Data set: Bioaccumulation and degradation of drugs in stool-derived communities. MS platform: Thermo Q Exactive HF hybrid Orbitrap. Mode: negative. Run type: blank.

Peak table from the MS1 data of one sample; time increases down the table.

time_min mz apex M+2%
1.95 148.9384 2.4e4 -
1.95 184.0070 2.3e4 -
1.95 151.0506 2.1e4 -
1.95 429.0368 2.1e4 -
1.95 170.0453 2.1e4 -
1.96 285.0310 8.0e4 -
1.96 390.8375 4.6e4 -
1.96 351.0450 3.3e4 -
1.96 124.9833 2.9e4 -
1.96 387.0102 2.6e4 -
1.96 130.0588 4.1e4 -
1.96 317.0428 2.9e4 -
1.96 212.9105 2.2e4 -
1.97 112.9627 2.0e5 -
1.97 175.9807 1.1e5 -
1.97 90.9864 7.7e4 -
1.97 190.8801 4.8e4 -
1.97 156.0296 2.8e4 -
1.97 123.0192 2.5e4 -
1.97 153.0161 2.4e4 -
1.97 145.0863 2.3e4 -
1.97 375.8155 2.3e4 -
1.97 366.7838 2.2e4 -
1.97 294.8307 2.2e4 -
1.97 124.0033 2.1e4 -
1.97 191.9318 1.0e5 -
1.97 198.9538 2.3e4 -
1.97 221.0817 2.3e4 -
1.97 404.8464 3.1e4 -
1.97 157.0694 2.9e4 -
1.97 295.0211 2.4e4 -
1.98 341.8360 5.2e4 -
1.98 181.0113 2.6e4 -
1.98 291.0284 2.4e4 -
1.98 86.0238 2.3e4 -
1.98 309.8918 2.2e4 -
1.98 189.0400 7.8e4 -
1.98 190.9757 5.0e4 -
1.98 222.8499 3.0e4 -
1.98 274.9963 2.9e4 -
1.98 287.0136 2.7e4 -
1.98 188.9123 2.1e4 -
1.99 233.0041 3.1e4 -
1.99 399.0272 2.4e4 -
1.99 375.0277 2.4e4 -
1.99 143.0343 2.8e4 -
1.99 234.1579 2.8e4 -
1.99 185.0814 2.3e4 -
1.99 207.1387 2.3e4 -
1.99 94.9798 9.6e4 -
1.99 128.0090 5.3e4 -
1.99 128.0606 4.5e4 -
1.99 146.9701 3.8e4 -
1.99 289.9366 3.4e4 -
1.99 105.0184 3.2e4 -
1.99 377.8133 3.0e4 -
1.99 170.8326 2.4e4 -
2.00 264.9473 5.2e4 -
2.00 223.9083 4.2e4 -
2.00 267.8744 3.5e4 -
2.00 168.8865 2.5e4 -
2.00 275.8797 2.3e4 -
2.00 365.0072 2.2e4 -
2.00 242.8521 2.1e4 -
2.00 408.8233 9.8e4 -
2.00 255.8222 5.6e4 -
2.00 170.9869 3.2e4 -
2.00 403.0215 3.0e4 -
2.00 199.0019 2.9e4 -
2.00 334.9974 2.9e4 -
2.00 294.8306 2.7e4 -
2.00 118.9255 2.4e4 -
2.01 269.0225 2.4e4 -
2.01 357.0002 2.4e4 -
2.01 321.8721 2.2e4 -
2.01 152.0345 2.1e4 -
2.01 368.7814 2.1e4 -
2.02 514.2841 5.2e4 -
2.02 265.0106 2.7e4 -
2.02 333.0010 2.5e4 -
2.02 385.1724 4.5e4 -
2.02 193.0994 3.5e4 -
2.02 103.9757 2.9e4 -
2.03 320.7781 3.2e4 -
2.03 235.0198 3.2e4 -
2.03 164.0159 3.2e4 -
2.03 311.0153 2.7e4 -
2.03 285.0311 8.1e4 -
2.03 297.0366 3.1e4 -
2.03 234.1579 2.9e4 -
2.03 419.0328 2.5e4 -
2.03 319.0210 2.2e4 -
2.03 283.0019 2.1e4 -
2.04 326.9034 9.3e4 -
2.04 303.0076 2.9e4 -
2.04 163.0143 2.8e4 -
2.04 297.1530 2.6e4 -
2.04 187.0021 2.5e4 -
2.04 124.9542 2.4e4 -
2.04 319.2316 2.3e4 -
